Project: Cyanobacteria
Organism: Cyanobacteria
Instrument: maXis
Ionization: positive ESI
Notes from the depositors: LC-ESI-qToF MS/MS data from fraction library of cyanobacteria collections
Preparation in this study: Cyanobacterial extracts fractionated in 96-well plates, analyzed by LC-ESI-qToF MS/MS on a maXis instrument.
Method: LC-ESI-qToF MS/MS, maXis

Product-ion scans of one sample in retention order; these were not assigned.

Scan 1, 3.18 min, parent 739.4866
m/z (Th) | 739.478 | 737.376 | 682.785 | 633.840 | 581.348 | 552.789 | 525.255 | 509.141 | 449.921 | 409.152 | 309.136 | 275.154 | 162.063 | 95.046
I | 100 | 6 | 8 | 7 | 6 | 6 | 6 | 6 | 5 | 5 | 6 | 5 | 6 | 5

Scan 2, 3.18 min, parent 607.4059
m/z (Th) | 607.399 | 605.343 | 535.356 | 519.827 | 417.170 | 397.155 | 394.902 | 314.082 | 302.107 | 299.119 | 273.197 | 250.109 | 147.101 | 145.102
I | 100 | 10 | 9 | 8 | 8 | 9 | 9 | 8 | 9 | 9 | 10 | 9 | 8 | 9

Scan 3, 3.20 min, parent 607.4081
m/z (Th) | 607.401 | 605.361 | 573.237 | 513.723 | 509.752 | 492.289 | 486.152 | 470.447 | 373.209 | 366.145 | 349.192 | 329.163 | 269.168 | 245.113
I | 100 | 8 | 7 | 8 | 7 | 6 | 6 | 6 | 6 | 6 | 7 | 5 | 6 | 6

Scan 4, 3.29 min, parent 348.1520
m/z (Th) | 348.147 | 305.131 | 303.160 | 270.912 | 267.884 | 265.137 | 238.060 | 207.100 | 189.097 | 165.049 | 131.090 | 130.085 | 128.067 | 117.872
I | 71 | 5 | 6 | 4 | 5 | 5 | 5 | 7 | 5 | 5 | 12 | 100 | 7 | 4

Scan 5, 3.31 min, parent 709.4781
m/z (Th) | 709.468 | 707.696 | 636.292 | 608.890 | 580.268 | 479.718 | 462.200 | 429.257 | 359.235 | 344.126 | 280.905 | 226.949 | 150.051 | 122.080
I | 100 | 6 | 7 | 7 | 7 | 10 | 7 | 6 | 8 | 7 | 6 | 6 | 7 | 7

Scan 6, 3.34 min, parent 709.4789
m/z (Th) | 709.468 | 705.272 | 695.402 | 692.361 | 677.826 | 625.434 | 590.288 | 539.065 | 523.081 | 506.150 | 415.189 | 391.271 | 301.229 | 247.149
I | 100 | 5 | 4 | 4 | 5 | 5 | 5 | 4 | 4 | 5 | 4 | 5 | 5 | 5

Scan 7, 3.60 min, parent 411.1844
m/z (Th) | 411.179 | 409.213 | 409.162 | 395.215 | 333.201 | 318.876 | 318.027 | 312.912 | 309.188 | 287.998 | 264.131 | 160.128 | 144.082 | 141.076
I | 100 | 9 | 7 | 7 | 16 | 7 | 8 | 8 | 8 | 7 | 7 | 6 | 6 | 8

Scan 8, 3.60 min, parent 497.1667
m/z (Th) | 497.160 | 495.122 | 469.226 | 463.252 | 353.205 | 331.158 | 299.097 | 288.133 | 267.168 | 261.166 | 251.063 | 247.080 | 186.215 | 173.118
I | 100 | 38 | 8 | 9 | 9 | 8 | 10 | 10 | 22 | 8 | 8 | 13 | 9 | 8

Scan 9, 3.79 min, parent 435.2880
m/z (Th) | 435.282 | 433.259 | 433.107 | 402.231 | 389.117 | 387.223 | 375.149 | 356.182 | 355.206 | 320.881 | 294.163 | 281.183 | 279.217 | 239.112
I | 100 | 2 | 2 | 2 | 2 | 2 | 2 | 2 | 2 | 2 | 3 | 10 | 2 | 2

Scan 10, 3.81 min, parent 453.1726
m/z (Th) | 451.254 | 433.275 | 432.268 | 416.739 | 387.242 | 385.064 | 328.224 | 307.189 | 264.124 | 230.143 | 224.925 | 150.015 | 147.099 | 147.075
I | 100 | 63 | 88 | 82 | 63 | 75 | 71 | 57 | 57 | 65 | 75 | 58 | 62 | 58

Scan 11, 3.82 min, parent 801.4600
m/z (Th) | 439.199 | 438.195 | 437.823 | 437.192
I | 18 | 22 | 5 | 100

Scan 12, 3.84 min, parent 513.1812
m/z (Th) | 511.174 | 439.208 | 438.195 | 437.191 | 384.474 | 359.442 | 323.256 | 285.131 | 283.999 | 282.181 | 281.182 | 264.924 | 223.110 | 181.087
I | 100 | 6 | 10 | 26 | 6 | 7 | 5 | 5 | 7 | 7 | 16 | 9 | 6 | 6

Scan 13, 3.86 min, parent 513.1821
m/z (Th) | 513.175 | 511.175 | 437.193 | 281.182
I | 99 | 100 | 16 | 13

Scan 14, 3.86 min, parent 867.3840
m/z (Th) | 455.167 | 454.170 | 453.166 | 437.195
I | 11 | 28 | 100 | 5

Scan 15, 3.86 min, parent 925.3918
m/z (Th) | 923.004 | 922.007 | 515.178 | 514.175 | 513.173 | 512.179 | 511.176 | 438.198 | 437.191 | 327.208 | 246.918
I | 10 | 24 | 9 | 21 | 82 | 19 | 100 | 13 | 25 | 4 | 4

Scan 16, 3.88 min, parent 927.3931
m/z (Th) | 514.178 | 513.175 | 512.181 | 511.176 | 438.194 | 437.192 | 281.185
I | 34 | 100 | 31 | 91 | 5 | 28 | 5

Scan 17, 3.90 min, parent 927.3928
m/z (Th) | 515.178 | 514.180 | 513.175 | 512.179 | 511.176 | 439.197 | 438.193 | 437.192 | 281.183
I | 6 | 22 | 100 | 29 | 100 | 6 | 12 | 42 | 8

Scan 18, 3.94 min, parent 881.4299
m/z (Th) | 521.162 | 514.166 | 506.782 | 470.219 | 468.219 | 467.215 | 438.192 | 437.187 | 393.231 | 377.198 | 332.188 | 235.113 | 234.109 | 181.074
I | 7 | 6 | 6 | 7 | 31 | 100 | 17 | 23 | 6 | 6 | 7 | 11 | 15 | 6

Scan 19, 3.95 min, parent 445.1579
m/z (Th) | 425.514 | 371.896 | 365.202 | 360.138 | 347.197 | 345.369 | 323.113 | 303.101 | 302.142 | 213.128 | 212.128 | 197.093 | 119.105 | 99.043
I | 6 | 6 | 6 | 7 | 16 | 7 | 7 | 6 | 6 | 13 | 100 | 6 | 6 | 9

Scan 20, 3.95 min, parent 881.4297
m/z (Th) | 694.685 | 683.363 | 674.873 | 674.671 | 469.226 | 468.219 | 467.285 | 467.214 | 467.126 | 437.695 | 437.194 | 235.116 | 234.108 | 213.129
I | 5 | 6 | 4 | 4 | 7 | 23 | 6 | 100 | 4 | 4 | 11 | 8 | 17 | 8

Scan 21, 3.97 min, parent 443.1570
m/z (Th) | 441.203 | 415.206 | 381.367 | 348.199 | 347.193 | 342.136 | 337.235 | 325.780 | 213.134 | 212.126 | 184.131 | 152.097 | 148.068 | 99.044
I | 11 | 7 | 8 | 14 | 18 | 8 | 8 | 8 | 21 | 100 | 16 | 9 | 9 | 12

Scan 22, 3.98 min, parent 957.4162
m/z (Th) | 607.733 | 514.225 | 514.177 | 513.174 | 512.183 | 511.176 | 468.221 | 467.214 | 404.908 | 336.293 | 256.097 | 235.114 | 234.108 | 212.128
I | 8 | 8 | 17 | 33 | 11 | 34 | 34 | 100 | 8 | 9 | 9 | 13 | 26 | 17

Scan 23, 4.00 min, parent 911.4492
m/z (Th) | 807.857 | 796.397 | 701.425 | 615.065 | 596.995 | 578.999 | 468.225 | 467.216 | 256.101 | 242.082 | 234.109 | 212.129 | 200.082 | 184.132
I | 9 | 12 | 9 | 9 | 9 | 9 | 23 | 100 | 11 | 9 | 47 | 17 | 11 | 11

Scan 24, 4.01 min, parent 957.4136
m/z (Th) | 893.656 | 551.769 | 513.178 | 512.176 | 511.173 | 470.224 | 468.213 | 467.214 | 438.194 | 372.740 | 327.215 | 303.187 | 281.179 | 234.109
I | 9 | 9 | 48 | 8 | 44 | 8 | 28 | 100 | 10 | 8 | 8 | 9 | 8 | 15

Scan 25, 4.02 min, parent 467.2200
m/z (Th) | 467.215 | 386.730 | 331.138 | 302.903 | 235.112 | 234.109 | 228.091 | 212.127 | 184.130 | 175.130 | 173.108 | 151.035 | 150.098 | 99.042
I | 100 | 3 | 2 | 3 | 6 | 28 | 2 | 4 | 3 | 3 | 3 | 3 | 2 | 3

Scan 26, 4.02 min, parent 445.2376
m/z (Th) | 407.170 | 354.869 | 348.201 | 347.198 | 340.940 | 274.135 | 255.915 | 226.957 | 214.130 | 213.129 | 212.127 | 205.122 | 184.130 | 99.043
I | 5 | 5 | 8 | 7 | 6 | 5 | 6 | 5 | 4 | 10 | 100 | 5 | 13 | 12

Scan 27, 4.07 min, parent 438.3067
m/z (Th) | 435.273 | 435.225 | 362.923 | 327.053 | 305.918 | 304.017 | 296.186 | 281.178 | 265.887 | 263.288 | 219.012 | 201.131 | 165.100 | 147.116
I | 43 | 39 | 41 | 37 | 35 | 38 | 33 | 100 | 33 | 35 | 39 | 34 | 43 | 42

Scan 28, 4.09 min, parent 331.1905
m/z (Th) | 329.235 | 261.064 | 259.969 | 255.112 | 251.181 | 246.168 | 240.113 | 214.911 | 194.941 | 191.935 | 178.026 | 160.033 | 143.076 | 107.101
I | 88 | 80 | 84 | 80 | 90 | 98 | 100 | 82 | 96 | 75 | 96 | 96 | 90 | 88

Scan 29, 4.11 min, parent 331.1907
m/z (Th) | 329.169 | 313.328 | 295.276 | 293.152 | 291.923 | 263.950 | 251.158 | 235.125 | 227.076 | 202.919 | 163.035 | 160.073 | 142.068
I | 61 | 64 | 68 | 71 | 67 | 98 | 100 | 42 | 68 | 58 | 59 | 53 | 62

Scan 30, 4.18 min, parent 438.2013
m/z (Th) | 438.197 | 435.283 | 435.208 | 406.399 | 394.056 | 394.016 | 337.206 | 312.156 | 295.170 | 282.186 | 281.181 | 259.163 | 175.132 | 174.054
I | 100 | 30 | 17 | 21 | 19 | 20 | 18 | 17 | 18 | 23 | 24 | 18 | 17 | 23

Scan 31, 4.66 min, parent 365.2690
m/z (Th) | 365.266 | 363.252 | 363.150 | 348.282 | 346.872 | 340.066 | 314.178 | 307.905 | 302.852 | 288.154 | 265.129 | 254.901 | 219.130 | 193.086
I | 100 | 9 | 6 | 6 | 6 | 6 | 6 | 8 | 6 | 6 | 6 | 6 | 7 | 5

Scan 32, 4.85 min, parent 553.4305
m/z (Th) | 536.536 | 535.521 | 518.542 | 517.511 | 369.357 | 317.268 | 301.285 | 289.280 | 277.274 | 191.232 | 171.147 | 159.148 | 131.113 | 119.110
I | 58 | 100 | 75 | 72 | 66 | 55 | 73 | 87 | 79 | 53 | 62 | 53 | 63 | 58

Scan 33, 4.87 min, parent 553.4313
m/z (Th) | 536.535 | 535.528 | 517.513 | 419.404 | 369.355 | 355.333 | 313.281 | 199.190 | 173.168 | 171.154 | 157.140 | 147.146 | 145.133 | 105.090
I | 67 | 100 | 57 | 35 | 55 | 34 | 37 | 41 | 37 | 52 | 56 | 33 | 36 | 33

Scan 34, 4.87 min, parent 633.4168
m/z (Th) | 340.263 | 339.262 | 321.292 | 321.248 | 317.273
I | 42 | 100 | 4 | 14 | 8

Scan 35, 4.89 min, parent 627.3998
m/z (Th) | 610.381 | 609.374 | 593.380 | 591.371 | 354.228 | 352.179 | 351.182 | 334.177 | 333.172 | 331.185 | 318.209 | 317.209 | 316.164 | 315.163
I | 46 | 20 | 15 | 16 | 14 | 17 | 60 | 33 | 85 | 19 | 15 | 33 | 21 | 100

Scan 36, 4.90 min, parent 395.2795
m/z (Th) | 395.274 | 393.284 | 393.219 | 358.315 | 352.182 | 348.152 | 339.182 | 334.962 | 333.179 | 328.221 | 319.217 | 318.210 | 317.207 | 315.163
I | 20 | 9 | 6 | 5 | 6 | 7 | 5 | 7 | 7 | 7 | 6 | 32 | 100 | 6

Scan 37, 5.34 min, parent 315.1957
m/z (Th) | 315.193 | 313.231 | 313.215 | 299.197 | 290.697 | 289.795 | 281.180 | 279.214 | 277.099 | 257.127 | 177.167 | 161.051 | 134.103 | 99.967
I | 100 | 7 | 8 | 13 | 8 | 9 | 7 | 7 | 10 | 7 | 7 | 7 | 10 | 9

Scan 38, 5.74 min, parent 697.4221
m/z (Th) | 697.412 | 642.842 | 599.355 | 598.339 | 584.332 | 570.653 | 500.298 | 475.808 | 371.159 | 333.177 | 274.143 | 263.123 | 234.107 | 191.062
I | 100 | 3 | 4 | 6 | 5 | 3 | 4 | 3 | 3 | 7 | 9 | 3 | 4 | 3

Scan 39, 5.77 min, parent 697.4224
m/z (Th) | 697.414 | 694.385 | 599.348 | 598.348 | 597.369 | 585.336 | 584.332 | 579.977 | 428.895 | 387.226 | 333.174 | 274.140 | 274.089 | 234.108
I | 100 | 2 | 5 | 7 | 2 | 2 | 2 | 1 | 2 | 2 | 3 | 4 | 2 | 2

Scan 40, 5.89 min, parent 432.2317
m/z (Th) | 393.172 | 369.214 | 347.217 | 319.133 | 317.187 | 288.036 | 279.154 | 276.960 | 266.196 | 256.081 | 226.957 | 217.927 | 198.935 | 146.928
I | 65 | 93 | 88 | 82 | 77 | 75 | 74 | 70 | 100 | 65 | 63 | 74 | 61 | 63

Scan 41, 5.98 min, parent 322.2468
m/z (Th) | 320.258 | 320.219 | 307.228 | 286.855 | 235.167 | 233.121 | 218.848 | 193.164 | 153.026 | 143.081 | 133.100
I | 35 | 100 | 37 | 41 | 45 | 40 | 49 | 42 | 59 | 40 | 54

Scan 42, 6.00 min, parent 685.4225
m/z (Th) | 631.627 | 617.367 | 604.772 | 586.341 | 531.853 | 406.198 | 392.824 | 389.187 | 276.151 | 240.159 | 220.094 | 198.139 | 132.000 | 94.069
I | 59 | 60 | 58 | 100 | 65 | 65 | 56 | 62 | 54 | 64 | 81 | 54 | 58 | 63

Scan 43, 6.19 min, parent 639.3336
m/z (Th) | 587.444 | 557.930 | 536.625 | 524.964 | 502.334 | 447.167 | 422.869 | 420.887 | 378.930 | 364.137 | 299.175 | 298.179 | 226.954 | 123.102
I | 32 | 32 | 37 | 32 | 32 | 100 | 32 | 31 | 34 | 40 | 34 | 69 | 38 | 32

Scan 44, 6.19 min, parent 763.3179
m/z (Th) | 763.307 | 761.311 | 760.735 | 759.999 | 749.512 | 664.243 | 662.236 | 637.861 | 557.803 | 409.221 | 352.052 | 319.156 | 293.193 | 271.171
I | 100 | 88 | 9 | 8 | 9 | 14 | 13 | 9 | 9 | 9 | 11 | 9 | 8 | 10

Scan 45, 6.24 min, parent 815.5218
m/z (Th) | 813.444 | 752.729 | 727.804 | 724.832 | 702.348 | 661.889 | 645.342 | 631.152 | 551.330 | 500.137 | 441.161 | 420.294 | 412.116 | 391.189
I | 62 | 64 | 68 | 64 | 64 | 59 | 73 | 65 | 78 | 100 | 64 | 67 | 64 | 65

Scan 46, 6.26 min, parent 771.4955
m/z (Th) | 771.486 | 748.971 | 716.944 | 707.913 | 683.742 | 641.817 | 596.830 | 462.953 | 456.275 | 373.178 | 326.208 | 227.103 | 190.111 | 136.055
I | 100 | 3 | 3 | 4 | 4 | 3 | 4 | 4 | 3 | 3 | 4 | 3 | 3 | 4

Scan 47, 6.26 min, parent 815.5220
m/z (Th) | 811.875 | 731.771 | 717.696 | 714.734 | 691.257 | 651.372 | 620.402 | 543.233 | 375.188 | 288.931 | 227.148 | 223.004 | 183.096 | 138.122
I | 100 | 100 | 88 | 77 | 73 | 73 | 73 | 69 | 81 | 79 | 73 | 85 | 88 | 81

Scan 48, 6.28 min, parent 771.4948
m/z (Th) | 771.486 | 741.436 | 702.411 | 688.873 | 678.822 | 654.801 | 573.695 | 567.353 | 522.117 | 364.916 | 362.199 | 237.158 | 152.079 | 149.073
I | 100 | 3 | 3 | 3 | 3 | 3 | 3 | 3 | 3 | 3 | 3 | 3 | 3 | 4

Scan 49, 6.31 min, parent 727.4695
m/z (Th) | 727.462 | 725.513 | 725.020 | 721.246 | 697.002 | 655.840 | 641.339 | 635.575 | 632.463 | 623.207 | 613.092 | 385.892 | 370.944 | 260.161
I | 100 | 3 | 4 | 3 | 4 | 3 | 4 | 3 | 3 | 4 | 3 | 3 | 4 | 3

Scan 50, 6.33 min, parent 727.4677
m/z (Th) | 727.459 | 725.418 | 724.312 | 723.900 | 696.347 | 695.381 | 651.454 | 609.839 | 607.860 | 581.348 | 420.188 | 200.097 | 159.117 | 158.969
I | 100 | 5 | 4 | 4 | 4 | 4 | 5 | 4 | 4 | 4 | 4 | 5 | 4 | 7

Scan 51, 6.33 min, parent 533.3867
m/z (Th) | 533.381 | 447.256 | 445.272 | 423.168 | 351.245 | 337.114 | 306.848 | 306.172 | 305.171 | 301.142 | 291.186 | 260.129 | 246.099 | 152.949
I | 100 | 5 | 6 | 5 | 5 | 5 | 5 | 5 | 5 | 10 | 5 | 5 | 5 | 5

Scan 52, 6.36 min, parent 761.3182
m/z (Th) | 761.309 | 662.242 | 659.935 | 649.221 | 648.217 | 579.808 | 540.856 | 402.832 | 350.887 | 337.699 | 319.166 | 288.923 | 220.934 | 214.185
I | 100 | 18 | 11 | 14 | 11 | 11 | 11 | 11 | 11 | 12 | 14 | 11 | 18 | 12

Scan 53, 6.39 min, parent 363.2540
m/z (Th) | 363.249 | 361.268 | 361.229 | 331.119 | 319.158 | 302.142 | 295.840 | 286.307 | 265.190 | 253.073 | 226.956 | 216.993 | 211.861 | 187.036
I | 100 | 9 | 11 | 9 | 8 | 9 | 7 | 8 | 8 | 7 | 11 | 7 | 8 | 8

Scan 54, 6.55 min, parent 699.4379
m/z (Th) | 699.431 | 653.417 | 609.756 | 601.366 | 600.361 | 584.125 | 443.124 | 419.181 | 363.105 | 339.171 | 333.176 | 301.137 | 267.096 | 234.107
I | 100 | 4 | 5 | 8 | 15 | 4 | 4 | 4 | 4 | 5 | 8 | 5 | 4 | 5

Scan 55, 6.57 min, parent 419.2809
m/z (Th) | 395.053 | 373.189 | 362.207 | 362.131 | 333.180 | 290.894 | 262.871 | 239.124 | 223.046 | 215.139 | 205.990 | 199.092 | 178.037 | 171.066
I | 75 | 90 | 94 | 94 | 92 | 87 | 88 | 79 | 100 | 71 | 79 | 81 | 71 | 79

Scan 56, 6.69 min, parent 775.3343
m/z (Th) | 775.325 | 771.489 | 683.983 | 678.251 | 677.251 | 676.256 | 665.257 | 664.244 | 419.227 | 375.256 | 365.221 | 354.046 | 333.176 | 234.111
I | 100 | 4 | 4 | 4 | 5 | 13 | 5 | 6 | 4 | 5 | 4 | 5 | 11 | 6

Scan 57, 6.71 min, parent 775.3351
m/z (Th) | 775.324 | 679.264 | 678.254 | 677.257 | 676.253 | 664.233 | 663.243 | 662.235 | 589.319 | 354.045 | 353.067 | 352.048 | 334.177 | 333.177
I | 100 | 2 | 6 | 3 | 8 | 4 | 1 | 4 | 2 | 2 | 1 | 5 | 2 | 7

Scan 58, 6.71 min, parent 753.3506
m/z (Th) | 727.344 | 725.349 | 501.789 | 442.282 | 397.298 | 329.204 | 298.238 | 297.216 | 287.060 | 284.067 | 214.989 | 212.125 | 184.129 | 106.078
I | 43 | 49 | 38 | 67 | 73 | 51 | 44 | 62 | 37 | 49 | 62 | 100 | 57 | 41

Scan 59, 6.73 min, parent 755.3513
m/z (Th) | 753.340 | 728.338 | 725.337 | 442.289 | 442.125 | 424.278 | 297.215 | 286.065 | 284.067 | 228.157 | 213.127 | 212.127 | 194.117 | 184.130
I | 100 | 9 | 10 | 16 | 7 | 8 | 27 | 8 | 16 | 23 | 8 | 27 | 9 | 7

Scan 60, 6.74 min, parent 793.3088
m/z (Th) | 793.297 | 791.296 | 790.475 | 757.465 | 692.276 | 692.229 | 684.746 | 657.130 | 606.300 | 585.135 | 569.174 | 378.123 | 303.194 | 157.092
I | 100 | 73 | 9 | 9 | 9 | 12 | 7 | 7 | 8 | 8 | 10 | 8 | 8 | 7

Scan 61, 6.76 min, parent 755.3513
m/z (Th) | 755.341 | 753.341 | 725.352 | 443.290 | 442.290 | 425.281 | 424.281 | 325.210 | 284.062 | 228.159 | 212.126 | 194.116 | 184.131 | 166.123
I | 100 | 70 | 9 | 14 | 36 | 9 | 12 | 8 | 9 | 31 | 19 | 11 | 10 | 10

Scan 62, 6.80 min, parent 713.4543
m/z (Th) | 711.428 | 686.080 | 601.362 | 600.358 | 577.715 | 505.215 | 504.311 | 503.302 | 475.816 | 467.689 | 397.913 | 347.216 | 276.155 | 263.187
I | 23 | 14 | 36 | 100 | 14 | 16 | 14 | 24 | 15 | 21 | 17 | 18 | 21 | 17

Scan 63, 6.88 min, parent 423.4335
m/z (Th) | 423.427 | 421.273 | 420.298 | 403.159 | 392.011 | 388.253 | 379.165 | 358.247 | 332.826 | 323.288 | 235.827 | 224.916 | 176.986 | 129.064
I | 100 | 13 | 8 | 8 | 9 | 11 | 8 | 12 | 9 | 10 | 8 | 10 | 9 | 10

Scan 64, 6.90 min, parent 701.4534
m/z (Th) | 699.839 | 699.430 | 699.354 | 681.481 | 650.230 | 590.378 | 589.375 | 588.363 | 566.900 | 491.309 | 346.738 | 301.136 | 226.952 | 194.119
I | 23 | 100 | 40 | 22 | 25 | 26 | 64 | 93 | 26 | 24 | 22 | 21 | 34 | 22

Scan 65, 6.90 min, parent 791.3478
m/z (Th) | 791.337 | 789.343 | 727.465 | 689.287 | 679.265 | 678.252 | 677.256 | 676.259 | 491.259 | 490.252 | 451.120 | 365.197 | 354.037 | 234.105
I | 100 | 71 | 7 | 8 | 11 | 49 | 23 | 32 | 7 | 6 | 6 | 6 | 6 | 9

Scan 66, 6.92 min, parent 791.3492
m/z (Th) | 791.341 | 789.340 | 679.260 | 678.254 | 677.260 | 676.255 | 579.197 | 490.249 | 234.107
I | 100 | 90 | 19 | 37 | 12 | 32 | 6 | 8 | 6

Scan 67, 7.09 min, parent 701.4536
m/z (Th) | 701.444 | 699.407 | 603.376 | 602.378 | 588.359 | 490.286 | 391.242 | 376.318 | 345.202 | 333.176 | 278.168 | 234.108 | 226.947 | 173.116
I | 100 | 2 | 3 | 12 | 5 | 2 | 3 | 3 | 2 | 5 | 5 | 3 | 3 | 2

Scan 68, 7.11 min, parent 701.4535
m/z (Th) | 701.445 | 699.390 | 603.376 | 602.378 | 589.365 | 588.363 | 537.228 | 362.925 | 350.178 | 349.173 | 334.174 | 278.176 | 234.114 | 226.949
I | 100 | 5 | 7 | 11 | 4 | 4 | 3 | 4 | 4 | 3 | 3 | 6 | 4 | 6

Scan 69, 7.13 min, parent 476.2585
m/z (Th) | 473.357 | 441.280 | 440.271 | 370.189 | 367.086 | 364.193 | 351.435 | 235.124 | 218.941 | 215.086 | 203.074 | 150.088 | 107.045 | 105.035
I | 80 | 77 | 79 | 79 | 73 | 73 | 73 | 75 | 86 | 82 | 79 | 73 | 84 | 100

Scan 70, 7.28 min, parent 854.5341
m/z (Th) | 854.523 | 772.727 | 769.480 | 700.846 | 676.382 | 673.518 | 637.383 | 582.316 | 548.758 | 405.216 | 341.146 | 309.703 | 282.048 | 122.996
I | 100 | 10 | 11 | 8 | 8 | 9 | 8 | 11 | 9 | 8 | 9 | 11 | 8 | 11

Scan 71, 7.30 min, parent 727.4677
m/z (Th) | 727.462 | 629.245 | 614.377 | 602.378 | 601.369 | 600.366 | 597.303 | 569.827 | 376.315 | 376.130 | 366.035 | 277.159 | 252.119 | 235.107
I | 100 | 7 | 17 | 8 | 17 | 23 | 7 | 7 | 30 | 7 | 7 | 9 | 8 | 10

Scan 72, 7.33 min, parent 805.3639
m/z (Th) | 803.355 | 705.226 | 690.271 | 681.273 | 680.270 | 679.253 | 678.255 | 677.253 | 676.331 | 676.250 | 550.326 | 352.048 | 234.103 | 226.950
I | 100 | 8 | 20 | 8 | 9 | 9 | 16 | 11 | 8 | 29 | 8 | 11 | 8 | 9

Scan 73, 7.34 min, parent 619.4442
m/z (Th) | 619.439 | 617.357 | 555.638 | 488.869 | 376.314 | 350.893 | 335.259 | 331.199 | 311.246 | 277.232 | 266.134 | 263.117 | 226.946 | 195.144
I | 100 | 9 | 10 | 9 | 11 | 10 | 7 | 10 | 8 | 11 | 11 | 8 | 7 | 11

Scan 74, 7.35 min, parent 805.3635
m/z (Th) | 805.354 | 803.354 | 693.274 | 692.276 | 691.275 | 690.280 | 679.259 | 678.250 | 677.261 | 676.257 | 667.791 | 352.048 | 234.107 | 185.003
I | 100 | 88 | 8 | 12 | 7 | 14 | 11 | 34 | 12 | 27 | 8 | 10 | 19 | 7

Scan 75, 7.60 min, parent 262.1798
m/z (Th) | 260.278 | 260.199 | 259.946 | 250.166 | 245.800 | 243.894 | 217.149 | 215.162 | 197.976 | 197.006 | 180.986 | 162.973
I | 62 | 60 | 60 | 84 | 98 | 66 | 100 | 86 | 60 | 60 | 72 | 60

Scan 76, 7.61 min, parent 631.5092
m/z (Th) | 394.317 | 393.318 | 392.313 | 374.297 | 263.178 | 262.177
I | 5 | 13 | 37 | 5 | 19 | 100

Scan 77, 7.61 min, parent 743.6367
m/z (Th) | 559.826 | 484.854 | 392.445 | 392.310 | 377.318 | 376.315 | 375.306 | 374.300 | 263.180 | 262.177 | 257.177 | 58.039
I | 4 | 4 | 4 | 13 | 7 | 9 | 29 | 100 | 6 | 8 | 4 | 4

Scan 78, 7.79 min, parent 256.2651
m/z (Th) | 256.262 | 222.149 | 214.923 | 214.156 | 213.923 | 207.171 | 197.140 | 189.160 | 187.120 | 186.914 | 109.100
I | 100 | 8 | 9 | 8 | 8 | 6 | 9 | 7 | 7 | 6 | 8

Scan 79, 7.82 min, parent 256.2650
m/z (Th) | 256.262 | 233.917 | 233.053 | 231.982 | 190.007 | 188.984 | 187.169 | 186.188 | 177.098 | 172.170 | 167.142 | 165.164 | 155.113 | 138.111
I | 100 | 1 | 1 | 1 | 2 | 3 | 1 | 1 | 1 | 2 | 2 | 1 | 1 | 2

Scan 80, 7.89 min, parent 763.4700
m/z (Th) | 763.461 | 673.755 | 650.376 | 648.739 | 637.413 | 612.925 | 492.881 | 461.219 | 388.261 | 382.206 | 220.932 | 217.152 | 167.111 | 161.117
I | 100 | 7 | 51 | 8 | 8 | 8 | 8 | 12 | 7 | 7 | 7 | 7 | 7 | 8

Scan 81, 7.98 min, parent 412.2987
m/z (Th) | 412.293 | 378.318 | 377.322 | 376.316
I | 53 | 5 | 28 | 100

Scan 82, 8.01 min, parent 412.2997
m/z (Th) | 412.295 | 390.219 | 377.321 | 376.316 | 359.318 | 355.270 | 296.196 | 276.202 | 254.811 | 180.143
I | 42 | 5 | 25 | 100 | 4 | 4 | 4 | 6 | 5 | 4

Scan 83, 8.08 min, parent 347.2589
m/z (Th) | 347.255 | 345.233 | 317.232 | 316.230 | 315.227 | 313.282 | 312.986 | 277.918 | 250.162 | 236.132 | 230.116 | 201.052 | 133.085 | 81.097
I | 100 | 3 | 2 | 9 | 30 | 2 | 2 | 2 | 2 | 2 | 2 | 2 | 2 | 2

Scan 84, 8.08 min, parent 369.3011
m/z (Th) | 369.296 | 337.227 | 292.270 | 207.062 | 206.184 | 201.054 | 177.124 | 171.076 | 156.086 | 153.837 | 139.076 | 130.998 | 109.027 | 46.990
I | 100 | 3 | 2 | 2 | 3 | 3 | 4 | 2 | 2 | 3 | 3 | 2 | 2 | 3

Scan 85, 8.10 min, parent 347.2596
m/z (Th) | 347.256 | 345.237 | 316.230 | 315.229
I | 100 | 1 | 10 | 31

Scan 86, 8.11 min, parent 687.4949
m/z (Th) | 656.461 | 655.453 | 625.436 | 624.433 | 623.428 | 381.228 | 369.232 | 367.214 | 363.220 | 350.205 | 349.201 | 332.197 | 331.192 | 183.204
I | 16 | 33 | 9 | 15 | 35 | 14 | 15 | 10 | 37 | 32 | 100 | 15 | 60 | 9

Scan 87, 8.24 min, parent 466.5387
m/z (Th) | 466.534 | 441.136 | 357.204 | 354.265 | 353.267 | 327.186 | 323.843 | 318.180 | 307.151 | 243.934 | 226.950 | 190.018 | 158.962 | 135.050
I | 100 | 5 | 5 | 5 | 11 | 6 | 6 | 5 | 6 | 5 | 9 | 5 | 5 | 5

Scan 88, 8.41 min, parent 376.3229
m/z (Th) | 374.303 | 374.236 | 365.673 | 343.366 | 341.665 | 298.885 | 279.177 | 277.136 | 265.251 | 265.180 | 263.116 | 248.246 | 233.939 | 208.945
I | 100 | 75 | 100 | 79 | 82 | 62 | 67 | 59 | 67 | 62 | 84 | 69 | 67 | 80

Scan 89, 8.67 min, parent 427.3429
m/z (Th) | 427.338 | 419.185 | 406.861 | 368.904 | 361.033 | 330.171 | 322.209 | 311.190 | 288.927 | 226.947 | 220.958 | 220.933 | 171.118 | 158.962
I | 100 | 8 | 6 | 6 | 6 | 7 | 7 | 6 | 12 | 22 | 7 | 11 | 7 | 7

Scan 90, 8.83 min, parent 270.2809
m/z (Th) | 270.278 | 268.271 | 253.219 | 248.167 | 247.228 | 246.871 | 245.070 | 208.014 | 194.133 | 186.182 | 136.127 | 127.943
I | 100 | 9 | 6 | 6 | 6 | 7 | 6 | 7 | 7 | 8 | 9 | 7

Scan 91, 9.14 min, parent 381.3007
m/z (Th) | 364.270 | 331.372 | 321.252 | 313.197 | 309.034 | 295.163 | 286.898 | 286.309 | 184.881 | 159.198 | 153.161 | 109.100
I | 65 | 77 | 86 | 45 | 56 | 56 | 56 | 100 | 60 | 60 | 56 | 63
